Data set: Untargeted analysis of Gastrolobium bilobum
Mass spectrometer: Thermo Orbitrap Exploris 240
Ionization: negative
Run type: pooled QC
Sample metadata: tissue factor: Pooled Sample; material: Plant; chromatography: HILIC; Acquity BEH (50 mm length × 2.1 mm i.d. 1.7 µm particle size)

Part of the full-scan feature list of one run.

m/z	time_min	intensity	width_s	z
164.9284	2.57	3.2e4	6	-
68.9958	2.57	6.1e4	2	-
157.8720	2.57	3.7e4	8	-
294.8800	2.57	5.2e4	5	-
161.0457	2.57	3.8e4	1	-
191.9284	2.57	3.6e4	4	-
182.9803	2.58	5.5e4	4	-
338.8596	2.58	3.8e4	11	-
234.8324	2.58	3.5e4	6	-
162.8934	2.58	4.8e4	11	-
142.8966	2.59	9.3e4	20	-
68.9959	2.59	8.1e4	2	-
418.8940	2.59	3.2e4	6	-
126.8810	2.60	1.4e5	18	-
100.9048	2.60	7.9e4	1	-
108.9356	2.60	6.4e4	13	-
144.8944	2.60	5.5e4	14	-
178.9043	2.60	5.2e4	11	-
170.8708	2.61	4.8e5	23	-
128.8780	2.61	8.6e4	18	-
178.9490	2.61	7.6e4	11	-
187.8888	2.61	3.8e4	11	-
172.8679	2.61	3.5e5	23	-
182.8967	2.61	2.4e5	24	-
138.9069	2.61	8.3e4	13	-
440.8885	2.61	5.1e4	10	-
356.9240	2.61	3.5e4	5	-
93.0079	2.61	3.9e5	8	-
136.9098	2.61	2.7e5	18	-
207.9186	2.62	3.1e5	32	-
227.0591	2.62	7.8e4	3	-
318.8911	2.62	4.0e4	15	-
160.8927	2.62	3.0e4	10	-
203.0820	2.62	2.9e5	1	-
466.8164	2.62	1.1e5	25	-
191.9322	2.62	6.8e4	2	-
182.9992	2.63	6.1e4	10	-
155.8970	2.63	3.3e4	13	-
146.9613	2.63	1.4e5	12	-
226.9275	2.63	7.7e4	12	-
